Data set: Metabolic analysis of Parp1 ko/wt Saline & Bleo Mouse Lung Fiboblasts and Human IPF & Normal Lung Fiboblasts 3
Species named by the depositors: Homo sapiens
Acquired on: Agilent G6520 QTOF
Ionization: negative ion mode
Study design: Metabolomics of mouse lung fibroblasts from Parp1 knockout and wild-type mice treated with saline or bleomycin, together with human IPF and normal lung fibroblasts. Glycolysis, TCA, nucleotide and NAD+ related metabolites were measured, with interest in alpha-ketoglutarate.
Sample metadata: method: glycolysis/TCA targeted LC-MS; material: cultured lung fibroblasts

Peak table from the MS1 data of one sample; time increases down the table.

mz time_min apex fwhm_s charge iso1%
160.843 23.57 4.9e2 10 - -
299.006 23.58 7.1e2 13 - -
314.907 23.60 9.3e2 35 - -
248.045 23.60 6.7e2 6 - -
257.923 23.62 8.8e2 51 - -
177.039 23.65 5.8e2 23 - -
195.811 23.65 5.0e2 23 - -
983.993 23.68 1.1e3 20 - -
996.280 23.68 7.7e2 8 - -
115.077 23.68 7.6e2 21 - -
1177.238 23.68 5.5e2 51 - -
214.913 23.70 7.0e2 9 - -
372.969 23.70 5.9e2 48 - -
195.905 23.70 5.5e2 25 - -
305.022 23.71 6.5e2 6 - -
255.822 23.71 6.1e2 16 - -
982.413 23.71 6.0e2 10 - -
489.283 23.76 5.5e2 10 - -
248.042 23.78 1.0e3 20 - -
755.983 23.78 9.3e2 60 - -
287.912 23.78 7.2e2 27 - -
325.015 23.78 5.9e2 17 - -
257.815 23.81 6.7e2 7 - -
171.103 23.81 5.7e2 10 - -
314.903 23.85 8.3e2 16 - -
364.888 23.85 7.1e2 57 - -
136.891 23.86 8.5e2 73 - -
259.920 23.86 6.6e2 13 - -
489.277 23.86 5.4e2 18 - -
276.930 23.88 6.8e2 6 - -
143.106 23.90 6.8e2 17 - -
581.956 23.90 5.8e2 20 - -
241.216 23.90 5.5e2 18 - -
978.971 23.91 5.9e2 38 - -
693.969 23.91 5.3e2 38 - -
260.913 23.93 5.4e2 6 - -
197.808 23.93 5.1e2 11 - -
957.227 23.93 4.9e2 8 - -
332.915 23.95 8.0e2 66 - -
212.927 23.96 5.3e2 23 - -
259.922 23.98 5.9e2 10 - -
248.039 24.00 7.9e2 12 - -
470.255 24.00 5.7e2 31 - -
331.918 24.00 5.3e2 38 - -
276.933 24.00 4.9e2 6 - -
272.882 24.01 9.6e2 128 - -
121.031 24.06 5.7e2 23 - -
223.018 24.06 4.9e2 26 - -
263.049 24.08 6.1e2 24 - -
195.808 24.08 6.0e2 28 - -
299.001 24.08 5.4e2 20 - -
1079.999 24.10 6.5e2 9 - -
255.820 24.11 6.6e2 31 - -
173.076 24.11 5.6e2 65 - -
284.268 24.13 7.0e2 11 - -
214.912 24.13 5.5e2 30 - -
276.928 24.13 5.0e2 8 - -
314.906 24.15 7.1e2 13 - -
882.019 24.15 6.6e2 26 - -
396.864 24.16 5.8e2 44 - -
195.033 24.18 6.8e2 10 - -
270.938 24.18 5.0e2 7 - -
253.019 24.20 5.6e2 12 - -
115.075 24.20 4.9e2 34 - -
209.068 24.21 6.0e2 10 - -
257.925 24.23 7.6e2 8 - -
263.053 24.23 7.4e2 14 - -
581.961 24.23 7.3e2 5 - -
193.055 24.25 8.6e2 14 - -
116.972 24.25 7.2e2 11 - -
171.100 24.25 6.8e2 27 - -
121.033 24.26 5.8e2 18 - -
195.906 24.26 5.0e2 11 - -
241.216 24.28 7.2e2 19 - -
284.264 24.28 6.6e2 37 - -
186.971 24.28 6.4e2 29 - -
487.286 24.30 8.7e2 66 - -
257.922 24.30 8.4e2 31 - -
248.040 24.30 7.6e2 9 - -
197.807 24.30 5.9e2 39 - -
314.907 24.31 6.9e2 5 - -
284.269 24.34 6.1e2 8 - -
728.994 24.34 5.3e2 31 - -
186.974 24.36 7.8e2 9 - -
257.816 24.36 6.1e2 8 - -
219.842 24.36 5.8e2 8 - -
260.917 24.36 5.4e2 7 - -
256.238 24.38 8.1e2 6 - -
171.137 24.38 6.0e2 6 - -
208.070 24.39 8.7e2 62 - -
287.915 24.39 5.9e2 10 - -
325.015 24.39 5.5e2 26 - -
259.920 24.44 7.0e2 30 - -
311.910 24.44 4.9e2 8 - -
116.928 24.46 5.0e2 8 - -
196.903 24.48 7.3e2 28 - -
909.055 24.48 6.9e2 47 - -
116.969 24.48 6.5e2 15 - -
313.905 24.48 5.1e2 52 - -
372.967 24.49 5.5e2 14 - -
284.266 24.51 8.1e2 8 - -
263.052 24.53 7.5e2 21 - -
744.078 24.53 7.2e2 21 - -
329.920 24.53 5.7e2 34 - -
364.888 24.54 6.8e2 31 - -
227.201 24.56 5.7e2 66 - -
162.839 24.56 5.3e2 17 - -
116.973 24.59 7.3e2 6 - -
270.939 24.59 5.0e2 24 - -
314.905 24.61 9.2e2 18 - -
1176.226 24.61 9.0e2 14 - -
856.981 24.61 8.5e2 134 - -
255.820 24.61 7.2e2 9 - -
1080.010 24.61 7.1e2 127 - -
978.978 24.61 5.2e2 28 - -
325.016 24.61 5.0e2 8 - -
160.840 24.64 5.3e2 40 - -
256.234 24.66 1.0e3 23 - -
209.066 24.66 5.8e2 8 - -
984.015 24.68 9.1e2 8 - -
177.038 24.68 6.8e2 28 - -
197.041 24.69 6.6e2 10 - -
136.890 24.74 1.0e3 26 - -
171.138 24.74 7.5e2 21 - -
882.027 24.74 5.6e2 35 - -
306.073 24.74 5.1e2 6 - -
128.035 24.76 9.0e2 30 - -
882.020 24.76 5.6e2 86 - -
310.901 24.81 8.8e2 101 - -
171.102 24.81 7.3e2 35 - -
255.822 24.81 5.9e2 22 - -
487.285 24.83 8.0e2 15 - -
287.910 24.83 7.3e2 50 - -
257.818 24.83 6.8e2 104 - -
372.969 24.83 5.0e2 11 - -
325.016 24.83 4.9e2 18 - -
211.930 24.86 5.3e2 7 - -
256.237 24.88 1.1e3 20 - -
1005.970 24.88 1.0e3 48 - -
581.959 24.88 9.0e2 12 - -
1010.022 24.88 7.0e2 48 - -
978.977 24.88 6.5e2 10 - -
940.000 24.88 6.2e2 89 - -
1007.998 24.88 6.0e2 26 - -
396.864 24.88 5.9e2 17 - -
989.017 24.88 5.8e2 13 - -
263.050 24.89 8.3e2 24 - -
331.919 24.92 6.3e2 10 - -
601.946 24.96 1.1e3 18 - -
521.978 24.96 8.3e2 12 - -
248.042 24.96 8.1e2 39 - -
116.928 24.96 6.1e2 11 - -
709.937 24.97 7.0e2 25 - -
121.032 24.97 6.1e2 8 - -
136.892 24.99 8.0e2 10 - -
195.904 25.01 5.2e2 30 - -
256.235 25.02 1.1e3 22 - -
195.035 25.04 6.0e2 25 - -
314.911 25.04 5.8e2 12 - -
487.284 25.04 5.6e2 18 - -
271.085 25.04 5.0e2 7 - -
276.930 25.04 5.0e2 21 - -
143.107 25.06 6.9e2 60 - -
209.066 25.09 6.5e2 36 - -
186.972 25.11 6.7e2 45 - -
311.905 25.14 6.5e2 11 - -
909.054 25.14 5.7e2 36 - -
978.987 25.14 4.9e2 12 - -
693.970 25.19 5.8e2 30 - -
396.866 25.19 5.7e2 24 - -
257.817 25.22 7.4e2 26 - -
314.903 25.22 7.2e2 29 - -
255.824 25.22 6.3e2 12 - -
171.102 25.24 7.8e2 19 - -
197.038 25.24 6.7e2 29 - -
284.265 25.27 8.0e2 8 - -
186.971 25.27 5.8e2 10 - -
248.041 25.29 9.2e2 19 - -
177.040 25.29 6.9e2 30 - -
116.971 25.31 7.4e2 43 - -
1008.001 25.31 6.8e2 32 - -
274.050 25.31 6.1e2 11 - -
728.992 25.31 6.0e2 38 - -
255.818 25.31 5.7e2 8 - -
116.928 25.34 5.4e2 8 - -
287.909 25.37 6.1e2 43 - -
325.013 25.37 5.6e2 29 - -
234.923 25.39 1.0e3 15 - -
1007.995 25.42 5.4e2 12 - -
1005.976 25.44 7.4e2 12 - -
339.015 25.44 5.1e2 13 - -
171.138 25.46 6.5e2 22 - -
195.904 25.46 6.0e2 6 - -
978.981 25.46 5.8e2 18 - -
285.047 25.46 5.5e2 28 - -
325.019 25.46 5.1e2 14 - -
299.003 25.47 6.2e2 39 - -
121.030 25.50 5.1e2 9 - -
197.042 25.52 7.3e2 12 - -
177.038 25.52 6.2e2 6 - -
